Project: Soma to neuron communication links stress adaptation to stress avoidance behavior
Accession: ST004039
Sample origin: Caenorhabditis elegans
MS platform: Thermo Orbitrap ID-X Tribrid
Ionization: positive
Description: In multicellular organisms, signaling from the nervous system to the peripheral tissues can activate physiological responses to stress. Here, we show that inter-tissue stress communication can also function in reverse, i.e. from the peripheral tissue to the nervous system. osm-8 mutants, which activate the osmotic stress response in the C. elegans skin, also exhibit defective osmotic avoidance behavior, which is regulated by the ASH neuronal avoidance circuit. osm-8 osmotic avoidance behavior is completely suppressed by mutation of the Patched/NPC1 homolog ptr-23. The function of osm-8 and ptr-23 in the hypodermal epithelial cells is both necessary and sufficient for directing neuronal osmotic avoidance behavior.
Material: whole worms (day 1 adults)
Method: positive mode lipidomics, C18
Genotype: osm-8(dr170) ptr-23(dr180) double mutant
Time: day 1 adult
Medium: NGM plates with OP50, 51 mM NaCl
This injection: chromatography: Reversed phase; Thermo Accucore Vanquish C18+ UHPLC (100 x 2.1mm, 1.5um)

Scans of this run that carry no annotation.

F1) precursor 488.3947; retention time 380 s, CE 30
m/e | rel_int
---: | ---:
54.3451 | 23
59.0604 | 37
88.1122 | 100
157.7819 | 25
236.3642 | 21
321.8482 | 24

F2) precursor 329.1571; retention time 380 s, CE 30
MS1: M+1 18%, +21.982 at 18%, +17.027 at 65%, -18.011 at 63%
m/e | rel_int
---: | ---:
93.9645 | 49
119.0406 | 48
155.0877 | 60
180.8620 | 49
255.1203 | 70
329.1552 | 100

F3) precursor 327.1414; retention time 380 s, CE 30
m/e | rel_int
---: | ---:
62.8897 | 83
84.4959 | 72
137.4268 | 75
246.6426 | 100
321.8781 | 96

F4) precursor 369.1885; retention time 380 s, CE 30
m/e | rel_int
---: | ---:
137.0280 | 83
185.7992 | 67
209.0779 | 100
240.9353 | 70

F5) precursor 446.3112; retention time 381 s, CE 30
m/e | rel_int
---: | ---:
59.0603 | 23
73.2213 | 19
88.1120 | 100
126.5021 | 17
129.6061 | 18

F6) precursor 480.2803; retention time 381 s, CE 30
m/e | rel_int
---: | ---:
59.0605 | 64
88.1120 | 100
111.0797 | 65
123.1173 | 63
126.9148 | 53
477.8021 | 60

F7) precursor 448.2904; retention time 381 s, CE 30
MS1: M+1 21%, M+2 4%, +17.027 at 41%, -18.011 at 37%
m/e | rel_int
---: | ---:
59.0603 | 27
88.1119 | 100
174.9915 | 18
247.8701 | 18

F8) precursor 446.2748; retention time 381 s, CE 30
m/e | rel_int
---: | ---:
56.7480 | 24
59.0604 | 42
61.7669 | 28
81.7745 | 28
88.1120 | 100
193.4062 | 25
198.1189 | 25

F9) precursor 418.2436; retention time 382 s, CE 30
m/e | rel_int
---: | ---:
59.0603 | 51
74.0963 | 50
76.9469 | 41
88.1121 | 100
213.1945 | 51

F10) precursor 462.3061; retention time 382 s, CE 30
m/e | rel_int
---: | ---:
59.0605 | 99
66.9456 | 49
74.0968 | 62
88.1124 | 100
99.0448 | 48
102.9943 | 42
123.0796 | 48
146.9500 | 46
193.0228 | 41
355.4113 | 47
384.3229 | 47

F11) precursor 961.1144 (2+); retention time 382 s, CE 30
m/e | rel_int
---: | ---:
166.1590 | 20
202.1082 | 10
232.6075 | 9
302.1953 | 7
367.2619 | 12
385.2708 | 15
942.1287 | 31
942.6238 | 100
943.1263 | 78
943.6345 | 26
1435.9249 | 9
1718.0856 | 14
1719.1074 | 16
1854.6998 | 8

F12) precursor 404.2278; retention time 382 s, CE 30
m/e | rel_int
---: | ---:
79.0526 | 29
88.1119 | 100
89.1165 | 34
102.1276 | 32
147.0260 | 29
192.0350 | 29

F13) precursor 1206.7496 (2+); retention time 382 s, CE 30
m/e | rel_int
---: | ---:
166.7641 | 72
176.7030 | 55
191.0966 | 59
202.1080 | 100
222.7724 | 56
285.1807 | 92
298.1995 | 82
386.1297 | 64
415.5704 | 65
444.4978 | 58
650.7325 | 65
674.9111 | 69
675.2297 | 64

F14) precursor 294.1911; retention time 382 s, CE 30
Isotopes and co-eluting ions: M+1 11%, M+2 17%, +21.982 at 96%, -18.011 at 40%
m/e | rel_int
---: | ---:
114.1398 | 90
123.0453 | 93
191.1432 | 100
259.0068 | 88

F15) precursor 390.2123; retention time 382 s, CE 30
m/e | rel_int
---: | ---:
63.0453 | 9
71.0860 | 8
88.1121 | 20
149.0231 | 100
264.7851 | 7

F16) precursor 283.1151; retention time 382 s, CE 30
m/e | rel_int
---: | ---:
91.8978 | 76
109.9849 | 73
184.0551 | 76
230.9685 | 97
283.1133 | 100

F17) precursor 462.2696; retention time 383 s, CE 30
m/e | rel_int
---: | ---:
63.0105 | 43
73.0039 | 42
88.1121 | 100
99.0440 | 48
113.8956 | 42
143.1216 | 47
159.0658 | 77
168.8398 | 41
376.7373 | 43
413.9806 | 39

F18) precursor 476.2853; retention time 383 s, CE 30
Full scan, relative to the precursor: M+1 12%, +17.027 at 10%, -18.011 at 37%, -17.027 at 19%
m/e | rel_int
---: | ---:
59.0604 | 100
74.0964 | 49
88.1123 | 93
117.1029 | 46
119.0299 | 49
142.0996 | 45
211.1851 | 49

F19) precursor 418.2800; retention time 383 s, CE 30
m/e | rel_int
---: | ---:
59.9094 | 32
60.9858 | 31
81.0619 | 43
84.0388 | 34
88.1120 | 100
105.0247 | 35
114.8912 | 33
149.0238 | 34

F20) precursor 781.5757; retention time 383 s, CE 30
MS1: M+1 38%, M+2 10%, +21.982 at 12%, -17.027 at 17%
m/e | rel_int
---: | ---:
102.0921 | 6
126.0217 | 9
178.8069 | 6
184.0732 | 100
215.7668 | 5
278.0991 | 5
339.2724 | 6
464.2831 | 44

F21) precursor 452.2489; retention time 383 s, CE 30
m/e | rel_int
---: | ---:
88.1119 | 100
133.0858 | 96
239.1473 | 91
307.8633 | 89

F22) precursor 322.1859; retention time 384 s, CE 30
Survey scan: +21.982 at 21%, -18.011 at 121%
m/e | rel_int
---: | ---:
91.9012 | 82
163.8997 | 97
181.8129 | 82
249.7416 | 90
265.7637 | 100

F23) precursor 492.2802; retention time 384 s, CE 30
m/e | rel_int
---: | ---:
88.1119 | 58
101.0595 | 66
102.1274 | 100
106.1089 | 52
257.1014 | 42
382.3132 | 38
396.4192 | 45

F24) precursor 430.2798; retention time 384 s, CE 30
m/e | rel_int
---: | ---:
54.6659 | 26
69.5402 | 30
88.1121 | 100
149.8890 | 31
205.9760 | 35
237.6876 | 30

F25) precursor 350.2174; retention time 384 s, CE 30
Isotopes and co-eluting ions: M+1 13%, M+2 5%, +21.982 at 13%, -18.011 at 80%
m/e | rel_int
---: | ---:
52.8645 | 82
55.8350 | 91
70.2238 | 93
101.0433 | 94
119.6316 | 96
171.3233 | 100

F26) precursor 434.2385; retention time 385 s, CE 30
m/e | rel_int
---: | ---:
52.0308 | 29
74.0964 | 38
88.1122 | 100
108.0337 | 29
230.1685 | 28

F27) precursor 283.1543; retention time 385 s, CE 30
m/e | rel_int
---: | ---:
123.0805 | 100
125.9065 | 54
137.0962 | 71
178.1864 | 59
283.1501 | 78

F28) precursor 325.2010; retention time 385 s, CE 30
m/e | rel_int
---: | ---:
52.6455 | 100
60.9096 | 87

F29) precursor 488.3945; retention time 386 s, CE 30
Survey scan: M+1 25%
m/e | rel_int
---: | ---:
58.9139 | 17
88.1120 | 100
346.3209 | 27
376.2112 | 57
462.8572 | 18
486.0318 | 20

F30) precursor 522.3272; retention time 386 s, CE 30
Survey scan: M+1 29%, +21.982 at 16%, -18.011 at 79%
m/e | rel_int
---: | ---:
97.0647 | 89
99.0442 | 100
178.2297 | 77
179.1088 | 87
212.8660 | 82
295.8020 | 93
322.8267 | 84
355.8704 | 82
380.0333 | 87
443.0373 | 86

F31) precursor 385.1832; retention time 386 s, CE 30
m/e | rel_int
---: | ---:
51.0644 | 60
62.0837 | 61
88.1120 | 100
89.1091 | 60
97.0645 | 70
99.0441 | 60
123.0411 | 69
343.8825 | 74
373.0209 | 63

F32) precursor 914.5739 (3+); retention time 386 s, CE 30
m/e | rel_int
---: | ---:
202.1071 | 25
216.1235 | 66
302.2474 | 11
312.5021 | 10
328.2625 | 33
485.2871 | 10
842.8668 | 25
843.2043 | 16
843.5484 | 12
914.5671 | 100
1026.5958 | 12
1222.2731 | 14
1223.2792 | 13
2120.7527 | 10

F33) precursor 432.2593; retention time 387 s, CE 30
m/e | rel_int
---: | ---:
76.0074 | 21
88.1119 | 100
153.1664 | 20

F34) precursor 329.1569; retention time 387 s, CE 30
m/e | rel_int
---: | ---:
55.0618 | 51
98.0723 | 57
131.9456 | 51
329.1554 | 100

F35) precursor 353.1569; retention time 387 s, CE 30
m/e | rel_int
---: | ---:
58.1020 | 58
58.8221 | 61
71.1908 | 59
80.4442 | 61
123.0801 | 100
156.3246 | 59
284.2948 | 67
353.1551 | 75

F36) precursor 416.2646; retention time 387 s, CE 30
m/e | rel_int
---: | ---:
88.1121 | 100
262.9525 | 24
281.2041 | 25
344.7960 | 23

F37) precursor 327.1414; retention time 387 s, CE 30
m/e | rel_int
---: | ---:
80.0698 | 89
86.0839 | 96
96.8457 | 92
102.1972 | 94
184.5016 | 100
198.3832 | 89

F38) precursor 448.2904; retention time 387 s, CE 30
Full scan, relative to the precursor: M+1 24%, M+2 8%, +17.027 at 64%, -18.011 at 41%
m/e | rel_int
---: | ---:
88.1120 | 100
97.0652 | 18
221.0184 | 16
436.8570 | 16

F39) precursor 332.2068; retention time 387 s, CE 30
m/e | rel_int
---: | ---:
51.5359 | 73
60.2473 | 80
88.1119 | 100
119.2610 | 81
126.2141 | 78
169.0880 | 75
190.6320 | 74

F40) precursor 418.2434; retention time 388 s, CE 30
m/e | rel_int
---: | ---:
59.0603 | 61
69.0960 | 45
71.0856 | 45
74.0963 | 56
88.1120 | 100
251.8924 | 53

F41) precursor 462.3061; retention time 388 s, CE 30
m/e | rel_int
---: | ---:
88.1121 | 100
91.8801 | 50
97.0648 | 61
102.1274 | 64
133.8583 | 49
185.1697 | 57

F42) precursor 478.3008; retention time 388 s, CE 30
m/e | rel_int
---: | ---:
58.9568 | 15
88.1118 | 100
175.9153 | 14
248.9740 | 13

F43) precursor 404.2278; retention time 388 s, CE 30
m/e | rel_int
---: | ---:
74.0270 | 31
88.1121 | 100
99.0442 | 30
101.9669 | 28
285.2539 | 30

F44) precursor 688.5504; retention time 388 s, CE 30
m/e | rel_int
---: | ---:
83.8988 | 2
86.0967 | 3
89.0600 | 3
102.1285 | 2
133.0859 | 3
184.0731 | 100
236.9236 | 2
240.7601 | 2
242.7833 | 2
246.1329 | 2
273.7539 | 2
335.2369 | 6
353.2484 | 7
626.7414 | 2

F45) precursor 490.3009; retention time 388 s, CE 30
m/e | rel_int
---: | ---:
54.9335 | 50
88.1122 | 100
95.9767 | 39
97.0649 | 58
403.2155 | 41

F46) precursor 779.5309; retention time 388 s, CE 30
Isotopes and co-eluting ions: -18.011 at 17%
m/e | rel_int
---: | ---:
86.0963 | 5
94.9079 | 2
184.0731 | 100
185.0764 | 31
186.0775 | 20
187.0814 | 3
273.1377 | 2
282.2176 | 2

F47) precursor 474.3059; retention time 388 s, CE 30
m/e | rel_int
---: | ---:
59.0605 | 52
88.1120 | 100
102.1275 | 56
117.1396 | 37
123.0804 | 54

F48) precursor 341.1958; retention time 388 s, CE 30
m/e | rel_int
---: | ---:
54.1784 | 80
66.5486 | 100
152.2378 | 80
171.5210 | 71
173.1527 | 77
230.7573 | 83

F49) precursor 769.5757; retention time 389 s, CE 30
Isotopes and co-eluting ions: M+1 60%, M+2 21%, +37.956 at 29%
m/e | rel_int
---: | ---:
126.0219 | 23
161.1634 | 14
184.0736 | 100
409.2511 | 13
464.2833 | 68
468.0270 | 14
641.2864 | 16

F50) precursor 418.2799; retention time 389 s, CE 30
m/e | rel_int
---: | ---:
59.7931 | 61
87.0442 | 49
88.1120 | 100
89.6026 | 48
174.2799 | 52
250.2867 | 54

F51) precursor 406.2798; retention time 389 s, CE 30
m/e | rel_int
---: | ---:
64.0276 | 83
65.0567 | 79
88.1119 | 87
118.5583 | 68
163.7772 | 81
172.4322 | 100

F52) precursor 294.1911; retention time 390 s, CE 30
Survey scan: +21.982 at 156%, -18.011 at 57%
m/e | rel_int
---: | ---:
56.1423 | 94
57.6669 | 93
87.8097 | 87
111.7080 | 100

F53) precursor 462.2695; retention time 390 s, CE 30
m/e | rel_int
---: | ---:
55.0584 | 64
55.7965 | 71
77.1683 | 64
82.5694 | 68
88.1122 | 100
108.2733 | 60
187.6252 | 62
256.5967 | 64
310.9641 | 61

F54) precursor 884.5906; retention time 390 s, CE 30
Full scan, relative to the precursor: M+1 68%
m/e | rel_int
---: | ---:
124.9993 | 1
184.0732 | 100
826.5314 | 4

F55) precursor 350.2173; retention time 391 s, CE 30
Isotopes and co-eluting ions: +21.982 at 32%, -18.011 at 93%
m/e | rel_int
---: | ---:
50.0347 | 75
55.0547 | 72
56.7031 | 75
58.8742 | 86
67.8358 | 93
70.3491 | 76
75.6017 | 71
94.9034 | 72
109.2523 | 90
112.4465 | 91
123.2573 | 82
182.2910 | 100
202.3344 | 79

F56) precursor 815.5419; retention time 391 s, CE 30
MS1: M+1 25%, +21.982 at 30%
m/e | rel_int
---: | ---:
86.0965 | 4
124.9999 | 2
184.0732 | 100
185.0765 | 10

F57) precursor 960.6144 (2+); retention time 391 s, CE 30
m/e | rel_int
---: | ---:
166.1588 | 42
184.0746 | 19
184.1695 | 25
202.1081 | 11
367.2570 | 19
467.3503 | 10
553.3370 | 10
759.5109 | 10
942.1244 | 100
942.6284 | 90
943.1272 | 69
960.6169 | 14
1719.0701 | 14
1863.1838 | 11

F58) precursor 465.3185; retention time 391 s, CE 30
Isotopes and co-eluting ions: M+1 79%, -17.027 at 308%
m/e | rel_int
---: | ---:
51.0198 | 84
102.9359 | 97
152.1944 | 91
390.8987 | 100

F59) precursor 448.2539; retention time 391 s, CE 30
m/e | rel_int
---: | ---:
66.0307 | 45
88.1120 | 100
237.8331 | 49
411.4863 | 51

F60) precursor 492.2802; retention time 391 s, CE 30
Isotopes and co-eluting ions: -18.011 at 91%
m/e | rel_int
---: | ---:
54.8425 | 100
64.3705 | 88
72.5328 | 94
91.0308 | 84
426.1028 | 91

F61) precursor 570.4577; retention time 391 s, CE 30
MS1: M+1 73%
m/e | rel_int
---: | ---:
89.0595 | 100
133.0862 | 91
185.1089 | 24
372.0469 | 27

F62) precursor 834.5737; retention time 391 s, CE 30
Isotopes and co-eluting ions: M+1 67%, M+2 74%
m/e | rel_int
---: | ---:
184.0731 | 100
221.0237 | 3
651.4756 | 2
834.5822 | 2

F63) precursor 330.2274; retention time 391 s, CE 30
m/e | rel_int
---: | ---:
51.4976 | 79
63.9475 | 80
114.7733 | 100
180.8704 | 86
253.8064 | 75

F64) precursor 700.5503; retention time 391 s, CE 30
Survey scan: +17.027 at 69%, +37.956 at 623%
m/e | rel_int
---: | ---:
112.9367 | 25
156.9182 | 35
184.0739 | 93
339.2678 | 33
414.3015 | 100
544.8019 | 23

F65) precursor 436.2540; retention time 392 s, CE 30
m/e | rel_int
---: | ---:
50.0084 | 35
63.0812 | 32
149.0237 | 100
195.1485 | 40
225.1581 | 33
238.7284 | 34
308.0809 | 36

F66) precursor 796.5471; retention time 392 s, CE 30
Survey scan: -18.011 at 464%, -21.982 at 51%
m/e | rel_int
---: | ---:
86.0968 | 3
120.0982 | 2
142.0667 | 2
143.0085 | 2
184.0731 | 100
185.0753 | 2
405.3483 | 3
608.3093 | 2
796.5552 | 6

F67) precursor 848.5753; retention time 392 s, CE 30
m/e | rel_int
---: | ---:
91.0540 | 2
93.0697 | 2
105.0698 | 2
119.0854 | 2
131.0858 | 2
146.9817 | 47
184.0733 | 8
359.2577 | 3
487.2214 | 5
643.4722 | 5
665.4540 | 100
666.4572 | 12
789.4466 | 17
790.4459 | 2

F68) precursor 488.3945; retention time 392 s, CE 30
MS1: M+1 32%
m/e | rel_int
---: | ---:
88.1118 | 94
140.0166 | 100
225.2433 | 81
311.3399 | 89
317.1657 | 83
420.8180 | 72

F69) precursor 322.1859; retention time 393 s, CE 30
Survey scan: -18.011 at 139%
m/e | rel_int
---: | ---:
51.4198 | 78
52.4787 | 74
52.5194 | 91
63.2934 | 85
74.1198 | 80
76.2332 | 75
113.6178 | 88
118.5478 | 75
144.5169 | 82
172.1081 | 80
188.4111 | 80
200.7078 | 75
238.9194 | 79
245.9759 | 100

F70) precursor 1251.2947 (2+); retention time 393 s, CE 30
m/e | rel_int
---: | ---:
184.0732 | 100
185.0772 | 6
494.1712 | 4
524.3141 | 28
525.3149 | 6
591.5872 | 4
665.4559 | 30
666.4610 | 13
667.4579 | 4
789.4449 | 8
790.4531 | 8
826.5358 | 6
848.5208 | 18
849.5189 | 12

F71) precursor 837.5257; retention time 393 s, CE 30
m/e | rel_int
---: | ---:
104.1072 | 1
124.9999 | 4
146.9816 | 6
184.0732 | 100
185.0768 | 3
222.1907 | 1
391.4833 | 1
524.3129 | 6
525.3141 | 2
654.4644 | 2
665.4544 | 13
666.4603 | 5
789.4499 | 4
804.5125 | 1

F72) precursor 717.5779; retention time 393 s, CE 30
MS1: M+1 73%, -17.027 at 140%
m/e | rel_int
---: | ---:
75.6279 | 45
91.1530 | 51
99.2501 | 51
101.1911 | 55
161.3535 | 57
184.0739 | 100

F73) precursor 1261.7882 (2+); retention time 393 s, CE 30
m/e | rel_int
---: | ---:
198.0901 | 3
326.1950 | 3
487.2164 | 3
524.3143 | 4
583.6175 | 3
643.4648 | 4
665.4539 | 100
666.4586 | 39
667.4515 | 6
789.4470 | 38
790.4525 | 19
848.5165 | 46
849.5262 | 19
850.5266 | 4

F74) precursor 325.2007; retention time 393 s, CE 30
m/e | rel_int
---: | ---:
62.8554 | 100
78.6708 | 95
86.5464 | 88
105.1600 | 95
117.6032 | 98
123.3168 | 92
134.0989 | 92
217.5966 | 89

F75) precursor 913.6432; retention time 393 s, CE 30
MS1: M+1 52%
m/e | rel_int
---: | ---:
110.0111 | 23
184.0738 | 100
216.1232 | 33
480.7822 | 27
584.8748 | 24
910.2531 | 26

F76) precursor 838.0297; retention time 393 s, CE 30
m/e | rel_int
---: | ---:
124.9995 | 3
146.9819 | 4
184.0732 | 100
185.0762 | 2
222.0885 | 1
524.3141 | 3
525.3157 | 1
665.4527 | 4
666.4562 | 2
789.4450 | 1

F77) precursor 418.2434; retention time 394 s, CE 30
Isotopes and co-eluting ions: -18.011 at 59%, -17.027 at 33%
m/e | rel_int
---: | ---:
88.1121 | 100
99.4497 | 50
264.5250 | 56

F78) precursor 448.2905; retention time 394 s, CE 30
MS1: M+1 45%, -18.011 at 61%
m/e | rel_int
---: | ---:
88.1122 | 100
112.1113 | 76
206.9297 | 78
237.1480 | 72
266.2078 | 96

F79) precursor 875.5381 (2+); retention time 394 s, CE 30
m/e | rel_int
---: | ---:
166.1597 | 29
184.0733 | 47
216.1239 | 41
236.3200 | 15
629.3107 | 14
857.5487 | 100
858.0465 | 79
1548.9635 | 19
1549.9512 | 21

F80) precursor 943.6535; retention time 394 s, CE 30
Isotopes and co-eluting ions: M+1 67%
m/e | rel_int
---: | ---:
107.9319 | 4
178.1046 | 4
184.0731 | 100
185.0769 | 7
301.0177 | 6
302.0112 | 13
524.3159 | 12
525.3179 | 9
827.5493 | 5

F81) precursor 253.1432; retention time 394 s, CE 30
m/e | rel_int
---: | ---:
73.2124 | 97
97.5236 | 100

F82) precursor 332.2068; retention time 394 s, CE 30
m/e | rel_int
---: | ---:
151.1276 | 100
180.1552 | 77
183.8869 | 92
205.8783 | 90

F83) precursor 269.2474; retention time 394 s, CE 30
m/e | rel_int
---: | ---:
87.9569 | 87
90.2321 | 87
135.4506 | 100

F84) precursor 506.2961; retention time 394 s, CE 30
m/e | rel_int
---: | ---:
65.7975 | 91
107.3249 | 100
109.9835 | 93
126.2800 | 91
147.9447 | 89
220.6010 | 86

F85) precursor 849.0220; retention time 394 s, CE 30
m/e | rel_int
---: | ---:
91.0539 | 3
117.0693 | 2
119.0855 | 2
131.0855 | 3
146.9817 | 63
184.0730 | 8
359.2571 | 3
487.2219 | 6
643.4719 | 5
644.4749 | 3
665.4537 | 100
666.4572 | 47
789.4464 | 16
790.4501 | 9

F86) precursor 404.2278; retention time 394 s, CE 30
m/e | rel_int
---: | ---:
50.5865 | 83
52.2719 | 96
57.3278 | 84
58.1265 | 100
60.8686 | 76
71.8714 | 75
89.6339 | 89
99.3373 | 92
120.9173 | 98
121.2039 | 84

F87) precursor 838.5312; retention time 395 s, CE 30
m/e | rel_int
---: | ---:
104.1065 | 1
124.9993 | 2
146.9810 | 2
184.0732 | 100
185.0765 | 2
222.0882 | 2
524.3133 | 2
665.4575 | 2
666.4540 | 1

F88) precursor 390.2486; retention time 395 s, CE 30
m/e | rel_int
---: | ---:
50.4708 | 13
51.5204 | 12
56.9639 | 14
64.4027 | 12
78.2789 | 16
94.6455 | 13
110.6527 | 15
144.1871 | 13
147.8029 | 12
149.0231 | 100
214.3617 | 14
216.4379 | 12

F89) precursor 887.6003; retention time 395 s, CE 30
m/e | rel_int
---: | ---:
100.9817 | 10
184.0734 | 100
185.0769 | 29
186.0782 | 16
709.8690 | 10

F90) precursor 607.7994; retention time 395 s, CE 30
m/e | rel_int
---: | ---:
102.0910 | 57
111.8756 | 52
169.2045 | 51
184.0734 | 100

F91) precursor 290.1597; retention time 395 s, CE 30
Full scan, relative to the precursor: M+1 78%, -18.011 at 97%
m/e | rel_int
---: | ---:
85.0053 | 47
142.0605 | 44
169.0851 | 100
280.8807 | 48
